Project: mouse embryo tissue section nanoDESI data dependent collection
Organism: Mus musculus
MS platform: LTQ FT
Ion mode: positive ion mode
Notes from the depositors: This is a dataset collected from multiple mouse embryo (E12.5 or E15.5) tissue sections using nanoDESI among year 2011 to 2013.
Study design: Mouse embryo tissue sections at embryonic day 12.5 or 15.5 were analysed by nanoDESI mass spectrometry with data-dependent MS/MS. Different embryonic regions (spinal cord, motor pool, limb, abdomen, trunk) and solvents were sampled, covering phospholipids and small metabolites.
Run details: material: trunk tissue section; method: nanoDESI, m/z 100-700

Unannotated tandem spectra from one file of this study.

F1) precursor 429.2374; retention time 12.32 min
mz,rel. int.
369.2010,999
354.0994,359
296.1154,263
370.0821,252
355.0923,214
370.9291,203
371.8955,188
313.0558,177
316.9344,166
297.1334,136
201.9439,118
299.8384,115
313.9378,108
356.0888,96

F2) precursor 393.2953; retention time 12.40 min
mz,rel. int.
281.1446,999
282.1198,237
246.0078,165
201.9864,160
319.9296,72
335.2435,66
277.9503,56
275.9504,34
336.0516,33
230.0373,31
207.0899,30

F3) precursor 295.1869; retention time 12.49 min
mz,rel. int.
104.1224,999
169.9424,648
236.9393,647
169.0988,190
176.0920,179
183.0354,177
277.1555,165
166.0124,76
186.0622,76
259.0810,74
148.0578,62
164.0773,61
167.0935,39
263.1793,32

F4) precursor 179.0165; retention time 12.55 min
mz,rel. int.
133.0620,999
161.0519,637
135.9305,518
134.1074,370
63.0535,248
101.0561,221
160.0707,186
120.1042,135
120.9193,105

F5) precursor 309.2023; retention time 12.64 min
mz,rel. int.
221.0490,999
162.1179,801
175.9984,245
192.0061,219
290.1577,194
111.0609,186
291.2100,165
177.1171,122
277.1680,118
272.0925,110
194.0264,100
169.9945,99
239.2152,95
188.0213,86

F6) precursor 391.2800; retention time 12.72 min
mz,rel. int.
331.9730,999
333.0074,853
374.1266,631
280.1236,603
200.0236,479
185.9786,387
244.0905,299
373.0953,250
201.9471,215
207.0819,186
167.0005,158
246.0121,150
354.9971,140
180.0897,123

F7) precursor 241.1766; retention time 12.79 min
mz,rel. int.
180.9528,999
196.1199,760
223.1196,638
112.9486,565
224.0915,384
221.9728,351
166.0783,304
209.1348,283
182.0151,232
180.0501,170
112.0397,152
197.0818,147
151.0435,125
153.0862,100

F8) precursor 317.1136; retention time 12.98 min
mz,rel. int.
169.9196,999
274.1900,224
228.0454,159
258.9273,106
186.0016,71
256.0142,38
298.2423,37
258.0636,36
287.1305,33
299.2272,33

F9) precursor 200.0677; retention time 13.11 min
mz,rel. int.
140.8947,999
138.0569,145
129.0571,115
182.1857,38
137.1117,36

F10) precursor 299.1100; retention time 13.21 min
mz,rel. int.
271.0337,999
210.9801,672
239.1209,245
225.0174,240
186.1302,216
267.2079,86
104.1422,76
281.2512,57
266.1625,54
240.1234,53
155.1357,45
269.1117,44
227.1483,43
272.1344,39

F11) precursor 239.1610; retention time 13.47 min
mz,rel. int.
176.9583,999
207.1681,695
195.0857,392
221.0947,387
220.0844,284
151.1422,165
180.0954,148
111.0876,140
180.9953,133
222.0494,133
179.1211,118
123.0468,92
133.1486,90
193.1385,69

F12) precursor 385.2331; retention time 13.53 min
mz,rel. int.
287.0567,999
272.9937,972
324.3736,639
367.1289,191
353.2897,135
272.0437,131
366.1470,86
326.1162,84
294.3040,79
368.0474,63
171.0923,55
352.2244,50
199.0809,48
267.2733,46

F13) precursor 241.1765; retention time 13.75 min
mz,rel. int.
209.0541,999
181.1012,261
208.1742,244
223.0798,215
179.9867,191
173.0171,89
224.1539,68
166.1797,59
222.1209,54
177.0921,38
210.1395,31

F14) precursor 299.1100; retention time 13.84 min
mz,rel. int.
271.0204,999
211.0087,787
225.1082,227
239.0318,222
186.0673,193
267.1253,72
266.1372,69
227.0919,68
155.0527,63
253.1361,45
281.1198,43
272.1059,43
240.1625,42
268.1664,42

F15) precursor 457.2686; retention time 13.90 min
mz,rel. int.
425.3274,999
439.2953,638
424.3346,637
412.3832,506
381.2201,505
426.2657,477
315.2395,466
440.2592,377
398.1178,335
399.1115,303
397.3278,284
227.0707,272
438.3763,242
345.1949,225

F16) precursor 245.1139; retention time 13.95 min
mz,rel. int.
227.0705,999
226.0959,896
184.9847,630
185.9850,539
213.0592,481
212.0063,338
215.0761,275
176.0854,254
228.2048,192
184.0477,192
183.1612,191
112.0039,165
134.0571,153
208.0483,143

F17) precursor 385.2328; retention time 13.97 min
mz,rel. int.
272.9745,999
324.3304,804
287.0935,744
272.0480,140
353.1319,135
367.2573,111
288.0403,109
274.1162,102
325.2848,98
368.2731,88
366.2255,87
326.1149,81
283.1801,72
326.9579,66

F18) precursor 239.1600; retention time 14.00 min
mz,rel. int.
176.9894,999
207.1563,767
221.1985,477
220.1437,285
195.1066,280
208.1121,252
170.0603,224
111.0476,158
151.1453,140
133.1755,124
222.1806,110
180.0535,88
163.0517,71
157.0461,61

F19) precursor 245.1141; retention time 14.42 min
mz,rel. int.
227.0696,999
226.1831,966
184.9774,678
215.1304,608
213.1198,592
167.1056,352
228.2408,312
183.1143,260
212.0991,256
184.2043,253
185.9705,221
230.9968,152
209.1996,145
177.0844,142

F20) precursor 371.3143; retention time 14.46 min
mz,rel. int.
259.0609,999
283.1891,733
339.2615,654
146.9531,422
128.9537,364
240.9284,287
353.1523,204
311.1491,136
312.2025,90
340.2184,88
268.3036,86
338.1856,77
227.0952,75
281.3314,74

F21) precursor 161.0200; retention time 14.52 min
mz,rel. int.
100.9304,999
130.1282,210
60.0099,181
83.0632,94
143.0902,87
116.0692,78
103.0528,46
117.0568,31

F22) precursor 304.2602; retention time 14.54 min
mz,rel. int.
212.1736,999
271.2072,869
273.1158,270
191.0945,267
215.1447,209
287.0748,163
272.1923,157
286.1248,152
285.2070,106
245.0365,91
213.2272,84
214.0393,81
91.0848,78
247.1302,65

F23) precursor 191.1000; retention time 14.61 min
mz,rel. int.
173.9563,999
173.0448,676
175.0150,151

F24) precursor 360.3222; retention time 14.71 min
mz,rel. int.
329.1384,999
327.2308,685
214.0092,613
299.1611,337
341.1836,329
257.1389,308
343.2426,257
249.1073,221
287.2219,214
269.3156,203
185.1914,195
313.2260,183
191.1265,178
342.2318,151

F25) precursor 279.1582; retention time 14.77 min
mz,rel. int.
204.8432,999
220.9287,124
149.0557,113
167.1203,95
261.1696,69
247.0925,61
194.0025,40
104.1408,37

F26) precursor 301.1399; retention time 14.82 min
mz,rel. int.
240.0744,999
245.1124,989
242.9137,535
269.1906,365
271.1468,241
241.2196,186
273.1015,139
283.2553,106
255.2651,98
285.0390,97
246.0767,93
171.0502,87
198.8957,80
284.2081,79

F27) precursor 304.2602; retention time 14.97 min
mz,rel. int.
271.1284,999
212.2179,943
273.0657,382
191.1461,314
215.0753,306
272.1566,231
214.0624,160
287.1275,153
245.0025,151
246.0578,117
285.1929,103
286.1589,101
91.0832,99
156.9860,79

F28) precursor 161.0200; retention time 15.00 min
mz,rel. int.
100.9422,999
130.0473,189
59.9894,151
143.0870,127
82.9574,126
115.9940,77
103.0102,46
144.1427,45
63.0196,36

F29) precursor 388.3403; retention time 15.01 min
mz,rel. int.
296.2741,999
355.2873,130
371.2344,74
357.3058,42
241.2351,40
326.2296,40
369.3106,39
359.2422,37
331.2284,36
351.3197,32

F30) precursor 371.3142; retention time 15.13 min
mz,rel. int.
339.2300,999
259.0460,794
338.2267,240
147.0202,232
129.0716,230
311.1860,227
353.1868,222
299.0422,215
227.0946,186
326.2874,139
210.1055,136
239.1440,104
352.2308,94
340.1806,93

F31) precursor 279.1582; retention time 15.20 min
mz,rel. int.
205.0494,999
167.1014,580
261.1998,507
247.1424,345
246.1236,319
220.9837,284
260.1670,229
166.0952,105
149.0926,97
249.9527,78
234.1317,73
156.9527,65
163.0909,32

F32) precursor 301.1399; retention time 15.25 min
mz,rel. int.
240.1639,999
245.0036,991
242.8091,903
269.1710,397
271.1448,230
241.1912,201
255.0780,185
284.2840,122
246.1255,95
256.2899,84
273.0721,78
283.1923,78
197.1009,69
225.0469,65

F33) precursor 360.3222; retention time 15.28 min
mz,rel. int.
329.0696,999
268.2313,818
327.1888,732
343.2386,322
214.0035,268
257.0879,235
341.2665,231
284.0955,218
287.2090,217
249.1554,203
342.1917,188
301.2997,168
247.2275,163
299.2252,155

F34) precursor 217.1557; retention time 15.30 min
mz,rel. int.
199.1360,999
135.0263,674
96.0808,644
97.0752,513
128.1677,459
200.1400,378
142.1548,370
198.0728,260
127.1501,250
185.1084,236
139.1328,221
129.1557,189
173.1361,138
184.0463,118

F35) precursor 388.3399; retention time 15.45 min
mz,rel. int.
296.2732,999
371.2643,107
355.2720,49
357.2203,42
331.2348,40

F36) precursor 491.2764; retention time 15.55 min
mz,rel. int.
459.3747,999
473.2585,919
391.0984,465
433.0277,462
472.3217,432
277.1197,339
413.2495,277
458.3614,275
447.2584,238
474.4062,220
428.2719,198
432.3641,193
429.3083,155
430.3232,154

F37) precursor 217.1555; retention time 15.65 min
mz,rel. int.
199.1438,999
95.9900,492
134.9818,484
97.0676,430
198.2297,369
185.1116,310
128.1626,296
200.1225,273
80.9761,222
184.0462,181
84.9767,111
141.1701,108
172.1898,101
186.0621,100

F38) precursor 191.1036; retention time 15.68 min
mz,rel. int.
173.9803,999
173.0000,559
175.0084,164
101.0083,46
119.0618,43
107.9592,42
131.1179,37
132.9287,31

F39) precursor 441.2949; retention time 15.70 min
mz,rel. int.
315.1255,999
399.1416,818
316.1099,202
413.1762,114
409.2141,108
383.1562,65
267.0421,63
170.9594,60
424.3542,51
397.3029,49
415.2109,42
423.2546,40
411.2434,38
410.2858,32

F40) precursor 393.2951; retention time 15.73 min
mz,rel. int.
281.1104,999
148.9489,398
278.9260,197
166.9917,56
150.0246,45
279.9793,40
290.2516,38
259.8576,38
335.1786,30

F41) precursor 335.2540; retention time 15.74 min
mz,rel. int.
303.0909,999
304.2227,437
317.2417,262
308.1544,182
221.1537,129
275.1468,115
302.2379,112
316.2631,103
305.2118,102
277.0857,93
318.1444,61
291.2601,55
292.1941,41
279.1389,39

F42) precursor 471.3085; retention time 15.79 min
mz,rel. int.
227.0112,999
267.0769,497
413.1075,149
228.0526,79
439.2747,76
453.2126,70
268.1618,53
438.2212,48
395.0307,41
452.2606,41
412.2221,35

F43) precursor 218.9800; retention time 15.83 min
mz,rel. int.
145.0482,999
163.1465,430
203.1256,428
160.8422,422
201.1390,231
89.1062,194
150.9939,191
186.9602,111
200.2313,60
159.1220,58
186.0074,41
177.1736,40

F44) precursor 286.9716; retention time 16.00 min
mz,rel. int.
225.1427,999
268.2839,900
229.0938,296
215.0574,293
227.0551,229
257.1379,193
241.2219,184
269.1024,169
228.0005,118
254.2270,91
255.1818,35
181.1818,35

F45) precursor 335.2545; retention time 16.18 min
mz,rel. int.
303.1917,999
304.2658,342
308.1595,196
317.1703,178
221.1376,132
277.0734,116
275.1891,92
302.1877,76
292.2027,76
305.2780,67
318.2294,66
316.2251,60
289.1772,39

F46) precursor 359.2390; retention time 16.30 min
mz,rel. int.
327.2483,999
329.1483,964
341.2747,737
326.2121,642
269.2064,578
340.3014,488
257.1284,448
313.3213,376
301.0064,229
328.0920,180
287.2274,141
214.2248,133
185.1349,130
240.1362,113

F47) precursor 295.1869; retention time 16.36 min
mz,rel. int.
182.9762,999
263.1125,528
264.2077,300
236.9687,247
277.1204,241
236.0713,180
279.1469,164
265.1033,158
195.0641,153
266.1610,151
278.1371,147
235.0955,145
269.2755,138
209.0667,73

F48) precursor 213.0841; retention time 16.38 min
mz,rel. int.
181.0255,999
195.0132,836
180.0595,770
177.1251,521
95.9596,361
196.0810,158
134.9757,124
94.1256,111
130.8996,106
127.1397,103
199.0239,86
119.0674,83
136.0431,69
139.0821,67

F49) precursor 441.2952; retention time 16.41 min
mz,rel. int.
315.1130,999
399.1573,761
316.2071,200
413.2798,119
409.1620,93
267.1507,57
415.1401,57
411.1884,55
397.1930,52
425.3108,48
383.0765,48
199.1113,43
423.4116,43
170.9250,42

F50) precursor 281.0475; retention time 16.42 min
mz,rel. int.
221.0189,999
206.0266,439
249.1682,270
265.0673,192
205.0663,165
263.2074,142
248.1714,129
250.1780,46
222.0045,39
266.0979,38

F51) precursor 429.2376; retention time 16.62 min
mz,rel. int.
371.1512,999
311.2507,624
397.1319,583
411.2138,557
317.1872,472
301.1411,338
412.2566,270
370.3046,266
399.2805,266
369.2349,246
275.1449,204
327.2233,199
413.2893,195
359.3222,181

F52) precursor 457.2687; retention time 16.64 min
mz,rel. int.
399.0189,999
425.2288,774
424.3177,752
380.7701,660
439.2219,568
398.1350,525
315.2042,447
438.3179,414
440.2783,338
397.2364,277
426.2715,258
413.2664,244
345.2519,200
412.2785,188

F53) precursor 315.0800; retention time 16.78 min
mz,rel. int.
254.1244,999
296.2968,691
255.1364,632
283.1499,612
297.2650,500
256.9462,497
268.1947,456
282.2329,442
203.0867,290
211.0838,278
284.1919,268
247.0268,259
269.2896,247
135.0461,185

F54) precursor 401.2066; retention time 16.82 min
mz,rel. int.
311.2725,999
312.3420,210
342.9307,128
383.2491,99
369.2710,80
371.1521,71
257.1374,49
325.0934,43
368.2779,42
341.1900,40
382.3501,35
384.3660,31
370.2314,30

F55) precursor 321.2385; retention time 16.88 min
mz,rel. int.
303.2039,999
289.1955,940
288.2536,650
233.1458,414
231.2271,343
290.1624,296
275.1202,281
304.2400,253
277.1343,240
261.1784,216
263.0887,201
199.1335,172
302.2514,157
276.1303,142

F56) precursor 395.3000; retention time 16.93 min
mz,rel. int.
282.0900,999
281.1012,635
363.2719,224
209.1071,138
283.1806,109
377.2830,108
351.2729,59
364.2367,51
336.3986,46
327.2671,42
249.1261,40
376.2744,39
191.1439,38
362.2541,32

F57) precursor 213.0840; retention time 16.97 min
mz,rel. int.
181.0217,999
180.0414,796
195.0326,709
177.0867,490
96.0827,384
195.9635,142
134.9362,138
127.1204,134
119.0442,120
94.0938,117
198.9514,105
194.0552,84
166.0468,82
136.0165,77

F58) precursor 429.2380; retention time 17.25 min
mz,rel. int.
370.8156,999
397.2324,761
317.1872,674
311.3396,661
353.8854,611
411.2175,541
301.1849,521
412.2408,426
327.2030,402
398.2100,402
399.2299,345
413.1821,337
369.2759,323
387.2797,264

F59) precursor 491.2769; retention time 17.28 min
mz,rel. int.
459.2573,999
473.3086,806
433.0164,751
391.1554,561
413.3387,527
277.1756,431
472.4121,380
460.3681,271
455.3374,267
458.3345,263
474.3581,209
447.2575,188
428.3734,178
371.2685,132

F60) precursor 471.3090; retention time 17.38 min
mz,rel. int.
227.0389,999
267.0782,536
413.2138,125
439.2901,84
228.1663,60
453.3571,49
438.2948,48
268.1726,36
330.2372,33
427.3141,32
